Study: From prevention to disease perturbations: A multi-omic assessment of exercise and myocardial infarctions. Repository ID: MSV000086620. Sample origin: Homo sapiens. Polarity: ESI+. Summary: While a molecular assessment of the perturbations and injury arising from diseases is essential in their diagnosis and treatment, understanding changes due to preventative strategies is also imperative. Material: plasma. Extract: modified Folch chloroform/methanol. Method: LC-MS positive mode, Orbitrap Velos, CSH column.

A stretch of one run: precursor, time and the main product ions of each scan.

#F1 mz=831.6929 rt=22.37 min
strong (>30%): 184.0194
medium (5-30%): 813.7053

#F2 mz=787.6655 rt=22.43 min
strong (>30%): 184.0496
medium (5-30%): 663.6480 769.7170
weak (<5%): 185.0439

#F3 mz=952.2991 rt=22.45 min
strong (>30%): 903.3033
medium (5-30%): 237.0787 681.2296 902.4211
weak (<5%): 607.1652

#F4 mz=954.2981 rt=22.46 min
strong (>30%): 237.0792
medium (5-30%): 238.0797 239.0759 311.0980
weak (<5%): 163.0602 207.0686 223.0636

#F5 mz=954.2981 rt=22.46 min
strong (>30%): 904.1641 905.1866
medium (5-30%): 237.0579
weak (<5%): 238.0231 683.1534

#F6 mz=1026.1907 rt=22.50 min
strong (>30%): 147.0656 149.0448 221.0843 460.9516 534.9700 594.9368 654.9041 728.9229
medium (5-30%): 281.0511 341.0178 400.9846 608.9892 668.9562 742.9744

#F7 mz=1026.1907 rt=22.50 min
strong (>30%): 992.9980
medium (5-30%): 905.0219 1008.9886

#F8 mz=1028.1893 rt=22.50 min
strong (>30%): 147.0653 149.0447 221.0841 400.9852 460.9517 595.9360 728.9244 729.9217 730.9185
medium (5-30%): 281.0509 534.9702 594.9363 596.9341 744.9720

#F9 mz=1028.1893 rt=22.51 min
strong (>30%): 907.0258 994.3434 995.1224
medium (5-30%): 906.1064 993.5757 1010.0577 1011.0975
weak (<5%): 905.1058

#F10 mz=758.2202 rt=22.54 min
strong (>30%): 149.0449 221.0846 281.0513 299.0620 341.0180 355.0704 359.0287 415.0371
medium (5-30%): 147.0658 207.0326 225.0432 282.0515 326.9662 429.0887

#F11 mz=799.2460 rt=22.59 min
strong (>30%): 184.0887
medium (5-30%): 739.6347 781.6599
weak (<5%): 738.7346 740.7383

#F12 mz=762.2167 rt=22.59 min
strong (>30%): 147.0656 149.0447 221.0843 281.0511 282.0515 283.0482 299.0617 300.0618 301.0588 341.0174 342.0181 343.0155 344.0161 417.0349

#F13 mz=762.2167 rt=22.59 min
strong (>30%): 281.0790 282.0747 283.0609 284.0405 430.1033 431.0940 432.0990 504.1882 505.1479 506.1201 507.1078
medium (5-30%): 429.0933 433.0732 503.1290

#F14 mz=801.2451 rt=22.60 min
strong (>30%): 184.0904
medium (5-30%): 185.0581 782.7425

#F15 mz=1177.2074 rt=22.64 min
strong (>30%): 1041.1664 1129.1272 1143.1715
medium (5-30%): 953.0801 967.2297 1055.2302 1071.3218 1142.2825 1145.2429 1161.0658
weak (<5%): 951.1191 1040.1107 1053.7173 1144.2627

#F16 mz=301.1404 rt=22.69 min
strong (>30%): 283.3271 301.1371
medium (5-30%): 284.3228
weak (<5%): 244.9877 282.6886

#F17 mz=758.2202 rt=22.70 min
strong (>30%): 149.0448 221.0843 281.0510 299.0617 341.0176 355.0700 415.0367
medium (5-30%): 147.0656 207.0325 225.0430 326.9657 344.9765 359.0284 429.0882

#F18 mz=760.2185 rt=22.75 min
strong (>30%): 149.0448 184.0733 281.0512 341.0177
medium (5-30%): 147.0656 221.0844 282.0518 283.0482 299.0618 342.0182 343.0153 359.0284 415.0368 417.0353

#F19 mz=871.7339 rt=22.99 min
strong (>30%): 688.6003 812.6033
medium (5-30%): 633.3788 687.5101 811.5562 835.7285 853.7796
weak (<5%): 854.6989 862.5051

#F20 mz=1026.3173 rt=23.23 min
strong (>30%): 977.2841 978.3035
medium (5-30%): 237.0216 755.2933
weak (<5%): 238.0529 756.2762

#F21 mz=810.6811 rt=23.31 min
strong (>30%): 184.0733 627.5878 751.5812
medium (5-30%): 146.9818 185.0770 262.2526 626.5823 810.6693
weak (<5%): 124.9997 263.2566 605.6050 750.5720

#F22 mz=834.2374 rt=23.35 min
strong (>30%): 149.0449 221.0845 281.0512 283.0484 299.0618 341.0177 355.0703 356.0707 357.0678
medium (5-30%): 147.0657 225.0431 282.0516 285.0097 417.0351

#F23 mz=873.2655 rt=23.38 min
strong (>30%): 689.6163 690.5574 812.7087 813.6725 814.6851
medium (5-30%): 309.1954 505.4667 506.4316 815.8004 820.0914 829.7887 849.7103 854.6547 855.6949

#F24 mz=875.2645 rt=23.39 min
strong (>30%): 184.1862 815.6808 816.6855
medium (5-30%): 456.4695 550.1724 583.4397 587.6483 601.3607 690.5497 691.4094 692.7903 836.6693 856.7346 858.9344

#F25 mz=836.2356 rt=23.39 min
strong (>30%): 355.0495 356.0456 357.0356 358.0235 776.6052 777.6019
medium (5-30%): 281.0461 282.0228 283.0281 359.0660 431.0502 505.0773 506.0510 507.1519

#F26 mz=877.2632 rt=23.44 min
strong (>30%): 184.0508 694.6741 817.7664
medium (5-30%): 637.4361 692.7125 693.5817 774.6857 792.0717 816.8676 818.8545 825.6124 841.7708 858.5096 859.6785

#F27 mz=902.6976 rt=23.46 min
strong (>30%): 183.9899
medium (5-30%): 592.3967 842.6084 843.5896 845.2480
weak (<5%): 719.5933

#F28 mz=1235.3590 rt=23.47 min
strong (>30%): 1187.0862
medium (5-30%): 342.0945 356.2066 429.0892 608.9053 820.8992 827.8796 927.2734 1073.5950 1136.8597 1176.7242 1185.9719 1187.7876 1201.0811

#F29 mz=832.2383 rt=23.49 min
strong (>30%): 221.0842 281.0510 355.0700
medium (5-30%): 147.0656 149.0448 184.0733 225.0429 266.9990 285.0095 299.0617 341.0176 359.0287 400.9843 415.0365

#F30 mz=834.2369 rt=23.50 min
strong (>30%): 184.0732 221.0842 281.0511 355.0699 357.0674
medium (5-30%): 147.0652 149.0446 282.0514 283.0484 285.0097 299.0616 341.0172 356.0698 417.0339

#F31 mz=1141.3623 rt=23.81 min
strong (>30%): 788.7031 846.2991 856.4961 966.0508 1054.0504 1083.0820 1083.9907 1105.6224 1106.8793 1124.9491
medium (5-30%): 725.6523 838.5133 875.8691 1084.9196

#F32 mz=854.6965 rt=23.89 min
strong (>30%): 184.0005
medium (5-30%): 794.6245 795.6172
weak (<5%): 185.0354

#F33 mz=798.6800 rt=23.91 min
strong (>30%): 184.0732
medium (5-30%): 124.9998 185.0765
weak (<5%): 264.2692 615.6275 747.5244

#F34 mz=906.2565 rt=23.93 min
strong (>30%): 149.0449 221.0845 281.0512 341.0178 355.0703 359.0286 429.0884
medium (5-30%): 147.0657 207.0325 225.0431 266.9991 285.0096 299.0618 400.9849

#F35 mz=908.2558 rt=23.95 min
strong (>30%): 147.0658 149.0450 221.0845 222.0851 225.0432 281.0514 282.0519 341.0180 342.0183 343.0158 355.0704 356.0708 357.0680 359.0287

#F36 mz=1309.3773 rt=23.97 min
strong (>30%): 429.0376 504.0353 578.0950 1261.3242
medium (5-30%): 355.0642 356.1755 505.2816 665.2126 838.8385 994.7252 1081.7036 1092.6002 1222.1215 1292.1216

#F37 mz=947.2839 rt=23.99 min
strong (>30%): 613.4970 708.4827 815.5912 887.7611 890.6514 901.8798 911.9628 912.8729 913.8438 920.5149 930.7216
medium (5-30%): 548.6496 897.8212 910.9408

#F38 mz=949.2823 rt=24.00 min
strong (>30%): 347.3917 666.4821 710.5745 806.7137 838.0397 863.7862 872.7968 889.9866 890.6284 911.8016 931.7803 936.0394
medium (5-30%): 766.6249 839.0805

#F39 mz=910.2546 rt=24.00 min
strong (>30%): 147.0652 149.0446 221.0842 222.0845 223.0803 281.0508 283.0482 341.0172 342.0181 343.0152 355.0701 356.0703 357.0676 361.0261

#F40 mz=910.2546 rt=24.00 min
strong (>30%): 355.0591 357.0502 429.0950 430.0674 431.0679 432.0458 433.0394
medium (5-30%): 281.0300 340.9958 341.9913 342.9818 356.0547 358.0498 359.0413

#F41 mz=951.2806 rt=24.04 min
strong (>30%): 381.9442 535.2095 621.6515 668.2184 837.9444 864.4265 891.6745 911.5575 912.7000 916.0478 932.5415
medium (5-30%): 647.8514 743.4073 877.7233

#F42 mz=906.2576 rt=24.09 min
strong (>30%): 149.0447 184.0732 221.0842 281.0509 341.0175 355.0698 359.0283 429.0881
medium (5-30%): 207.0323 225.0428 266.9987 285.0095 299.0615 400.9844

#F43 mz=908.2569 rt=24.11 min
strong (>30%): 147.0655 149.0447 221.0843 225.0430 281.0512 341.0175 342.0176 343.0156 355.0700 356.0703 357.0673 359.0284
medium (5-30%): 207.0324 299.0619

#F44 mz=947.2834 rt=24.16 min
strong (>30%): 184.0732 708.3889 889.6226
medium (5-30%): 279.9819 294.0402 602.9833 649.3126 650.3155 681.6293 709.3947 781.6688 850.3297 928.5859 929.5895

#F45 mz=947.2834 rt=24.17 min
strong (>30%): 708.4844 709.4432 864.7529 886.7068 887.7007 888.7162 889.8397 897.6440 911.7990 928.8005 929.9012
medium (5-30%): 837.7091 873.6840 910.6786

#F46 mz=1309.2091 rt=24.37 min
strong (>30%): 1189.1594 1277.1849
medium (5-30%): 1101.0875 1115.0972 1188.3500 1276.2484 1293.1260
weak (<5%): 1027.1069 1100.2107 1292.0898

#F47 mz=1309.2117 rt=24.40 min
strong (>30%): 1188.1840 1276.1105
medium (5-30%): 1100.1150 1114.1360 1187.2622 1292.2218
weak (<5%): 1026.1482 1099.1423 1113.1577 1202.1838 1274.8711 1291.1276

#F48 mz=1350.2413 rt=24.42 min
strong (>30%): 729.6270 851.8260 1166.9696 1188.8978 1263.4050 1291.5365 1297.2955 1297.9670 1299.2858 1303.1179 1314.2015 1333.1429 1334.0936 1348.1205

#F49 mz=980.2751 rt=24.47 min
strong (>30%): 149.0449 221.0844 225.0431 281.0512 299.0619 341.0178 355.0702 359.0286 415.0369
medium (5-30%): 147.0656 207.0325 266.9991 285.0095 429.0887

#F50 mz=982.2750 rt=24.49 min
strong (>30%): 147.0656 149.0448 221.0843 225.0429 281.0511 282.0516 299.0617 341.0176 342.0179 355.0701 356.0706 359.0284
medium (5-30%): 207.0325 415.0370

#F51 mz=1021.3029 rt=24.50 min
strong (>30%): 663.7463 819.7818 833.7421 851.8924 878.8783 936.0696 936.7836 938.8080 961.8260 984.5986 986.0120
medium (5-30%): 912.5807 982.8934 1009.6296

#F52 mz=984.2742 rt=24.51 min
strong (>30%): 147.0655 149.0447 221.0842 222.0850 225.0429 281.0512 282.0515 283.0481 341.0173 342.0179 343.0151 355.0694 356.0697 357.0683

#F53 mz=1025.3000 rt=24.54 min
strong (>30%): 602.4494 747.1634 837.8948 851.7360 909.7343 929.9532 940.8536 964.8666 965.8084 967.8110 1011.2852
medium (5-30%): 936.1470 939.7827 1023.5853

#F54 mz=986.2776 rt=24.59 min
strong (>30%): 281.0279 282.0277 283.0154 284.0311 356.0684 357.0430 429.1130 430.0765 431.0798 432.0734 433.0716 505.1138 506.1036 507.0906

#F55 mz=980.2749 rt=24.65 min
strong (>30%): 149.0448 221.0844 225.0431 281.0512 299.0619 341.0178 355.0701 359.0286 415.0368
medium (5-30%): 147.0656 207.0325 266.9992 285.0096 429.0883

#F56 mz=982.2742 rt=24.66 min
strong (>30%): 147.0657 149.0449 221.0845 225.0431 281.0512 299.0618 341.0179 355.0700 359.0290
medium (5-30%): 207.0323 282.0524 342.0184 343.0163 356.0699

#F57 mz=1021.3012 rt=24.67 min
strong (>30%): 902.8217 903.8517 936.8397 937.7846 962.9413 963.8502 986.5518 1004.1264 1005.8138
medium (5-30%): 852.3829 878.9082 879.7895 906.8204 961.8186

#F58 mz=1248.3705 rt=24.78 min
strong (>30%): 1127.1130 1199.3632 1215.1719
medium (5-30%): 965.1578 977.4363 1039.1064 1053.1995 1141.2458 1198.5006 1214.0066 1230.3566 1231.3539
weak (<5%): 1140.5918 1160.1646

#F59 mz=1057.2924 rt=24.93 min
strong (>30%): 281.1133 355.1024 356.0562 357.0150 429.1001 430.1076 431.0820 504.1149 505.1372
medium (5-30%): 282.0529 283.0788 358.0423 503.1028 1040.3059

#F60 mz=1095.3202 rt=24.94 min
strong (>30%): 655.6669 788.6370 918.9854 980.7642 1075.0100 1077.1119 1078.0483 1078.6525
medium (5-30%): 459.3083 748.0231 929.5571 976.2346 1012.0754 1060.8888

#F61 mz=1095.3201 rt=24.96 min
strong (>30%): 620.8257 689.7863 731.5273 785.4516 787.6826 813.5682 826.6421 1021.7387 1035.8800 1045.1628 1075.0604 1075.9423 1078.8950
medium (5-30%): 1077.6333

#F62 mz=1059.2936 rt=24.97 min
strong (>30%): 281.0737 283.0462 355.0837 356.0513 357.0745 358.0803 431.1147 505.1282
medium (5-30%): 282.0795 359.0421 430.1114 432.0628 506.1263 1042.3527

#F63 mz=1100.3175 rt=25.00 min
strong (>30%): 1041.6042 1057.4788 1075.0555 1075.9365 1082.8184
medium (5-30%): 805.8793 857.9525 874.8721 938.0618 1025.8829 1046.8961 1068.2412 1070.6158 1078.0068

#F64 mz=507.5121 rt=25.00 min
strong (>30%): 453.4788
medium (5-30%): 433.4841
weak (<5%): 415.4711 454.1823

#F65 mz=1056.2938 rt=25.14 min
strong (>30%): 281.0841 355.0450 356.0789 357.0496 429.0599 503.2009 505.1669 1039.1583
medium (5-30%): 282.0115 340.9755 430.1575 431.1328 504.0888 1038.2483

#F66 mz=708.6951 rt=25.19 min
strong (>30%): 632.7860 650.6804 690.6701
medium (5-30%): 411.4058 523.4808 581.4456 663.4760 673.7447 691.6085
weak (<5%): 463.3535 580.4988 582.3717 648.5264 699.7438

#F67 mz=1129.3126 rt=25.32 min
strong (>30%): 280.9946 340.9696 355.0151 356.0297 429.0468 430.0458 431.0145
medium (5-30%): 266.9644 341.9872 342.9609 357.0326 503.0947 504.0975 505.1531

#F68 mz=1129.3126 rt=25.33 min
strong (>30%): 341.0007 355.0531 356.0468 429.0905 430.0815
medium (5-30%): 266.9778 281.0059 282.0258 325.0037 342.1061 503.1042 504.0969 1111.7855 1112.4108

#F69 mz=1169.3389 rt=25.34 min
strong (>30%): 978.9984 1001.6210 1121.1329 1126.3625 1137.6881 1152.9452
medium (5-30%): 519.5460 988.1888

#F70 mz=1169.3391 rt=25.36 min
strong (>30%): 751.5188 881.7866 996.1542 1091.8864 1109.0045 1109.9491 1110.8513 1111.7239 1113.7897 1114.7737 1119.3651 1150.0133 1152.2201 1161.4296

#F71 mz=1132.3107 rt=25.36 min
strong (>30%): 281.0548 341.0297 343.0152 355.0860 356.0484 357.0655 358.1410 429.0757 430.1496 431.1068 432.0930 433.1643 505.1238
medium (5-30%): 1115.3510

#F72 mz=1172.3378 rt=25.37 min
strong (>30%): 661.9062 950.8746 984.0646 1012.1140 1074.4083 1110.8644 1112.0475 1134.3599 1135.0037 1136.1121 1154.0449
medium (5-30%): 1114.0509 1122.2386

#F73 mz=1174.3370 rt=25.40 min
strong (>30%): 921.5234 970.1680 1041.8267 1088.8885 1113.9952 1115.0106 1115.8198 1130.7941 1135.8159 1156.1495
medium (5-30%): 415.0647 795.6830 825.7899 1137.9291

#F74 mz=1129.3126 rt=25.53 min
strong (>30%): 280.9940 340.9522 355.0510 356.0209 357.1334 429.0661 430.0986 431.0721 1112.0211 1113.1873
medium (5-30%): 343.0786 503.0441 504.1109 727.5813

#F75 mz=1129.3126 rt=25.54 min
strong (>30%): 341.0514 355.0842 356.0761 429.0582 430.1035 1110.9066 1111.9326
medium (5-30%): 267.0465 281.0141 282.0732 341.9817 503.1528 504.1647 995.8412

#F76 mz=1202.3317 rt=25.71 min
strong (>30%): 281.0643 340.9952 355.0540 429.0857 503.0947
medium (5-30%): 266.9639 324.9863 359.1077 415.0400 1185.4210
weak (<5%): 265.0884 299.1082 327.0462 369.1752

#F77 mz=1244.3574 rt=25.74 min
strong (>30%): 1226.3983
medium (5-30%): 623.5039 895.9343 959.6079 962.6734 965.7289 981.6845 1130.9519 1153.7460 1182.7266 1185.9908 1187.7498 1218.9669 1227.2057

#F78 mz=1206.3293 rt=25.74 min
strong (>30%): 281.0603 341.0215 355.0291 356.1104 357.1327 429.1025 430.0599 431.0626 432.0640 503.1594 504.1878 505.1753
medium (5-30%): 282.0430 343.1099

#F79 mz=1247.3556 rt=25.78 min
strong (>30%): 898.0384 1187.4598 1197.3607 1202.3726 1207.9962 1228.8409 1229.7740
medium (5-30%): 385.2580 430.9147 972.7675 1209.1641 1209.8292 1216.8077 1228.0789

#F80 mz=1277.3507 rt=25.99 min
strong (>30%): 147.0653 149.0449 207.0322 221.0843 225.0434 281.0506 285.0093 299.0619 341.0168 355.0698 359.0291
medium (5-30%): 266.9991 282.0518 415.0357

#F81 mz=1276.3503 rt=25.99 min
strong (>30%): 280.9802 340.9600 355.0182 429.0317 503.0264
medium (5-30%): 266.9352 298.9455 324.9386 326.9240 369.0392 414.9865 576.9544
weak (<5%): 358.9221 1259.0302

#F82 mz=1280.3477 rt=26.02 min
strong (>30%): 281.0719 282.1787 341.0104 355.0434 356.0402 357.1240 429.2382 430.1224 431.1248 432.1672 503.0911 504.1906 505.1686
medium (5-30%): 358.0903

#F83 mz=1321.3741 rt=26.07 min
strong (>30%): 1262.9324 1281.1227 1302.3770 1303.3434 1304.0728
medium (5-30%): 443.3293 876.9453 972.8708 1203.4385 1254.1050 1264.9398 1267.2000 1267.9823 1273.1217

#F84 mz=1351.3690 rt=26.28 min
strong (>30%): 147.0654 149.0448 207.0326 221.0841 225.0430 281.0511 299.0609 341.0175 355.0695
medium (5-30%): 266.9987 282.0526 285.0082 342.0179 359.0277

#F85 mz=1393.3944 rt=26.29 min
strong (>30%): 1059.3186 1069.7694 1094.7769 1352.7023 1374.0034 1375.1157
medium (5-30%): 646.5125 1073.9902 1335.4452 1358.1412 1360.9445 1363.8711 1378.1133

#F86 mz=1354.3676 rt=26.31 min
strong (>30%): 281.0288 341.0182 355.1119 356.0726 357.1230 429.0864 430.1136 431.1005 503.1045
medium (5-30%): 324.9766 327.0627 342.9920 432.0836 505.1461

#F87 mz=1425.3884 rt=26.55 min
strong (>30%): 147.0652 149.0448 207.0326 221.0841 225.0429 266.9993 281.0509 299.0618 341.0174 355.0695 359.0275
medium (5-30%): 285.0090 400.9842 415.0360

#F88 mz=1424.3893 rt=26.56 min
strong (>30%): 340.9735 355.0169 429.0620 503.0369
medium (5-30%): 324.9030 327.0120 415.0157 577.1081
weak (<5%): 358.9989 369.0710 1407.0549

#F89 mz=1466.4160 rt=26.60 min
strong (>30%): 810.9889 1328.3557 1406.0042 1417.9751 1421.1575 1448.4576 1449.7463 1451.4344 1464.8971
medium (5-30%): 1027.9351 1376.8234 1406.8037 1440.9434 1446.2946

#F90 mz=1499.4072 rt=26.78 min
strong (>30%): 147.0657 149.0447 207.0325 221.0842 225.0430 266.9987 281.0510 299.0621 341.0176 355.0701 359.0282
medium (5-30%): 282.0517 285.0089 400.9851

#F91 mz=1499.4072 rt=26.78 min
strong (>30%): 147.0655 149.0447 207.0322 221.0842 225.0428 266.9987 281.0509 299.0615 341.0176 355.0700
medium (5-30%): 282.0513 285.0095 359.0290 400.9848
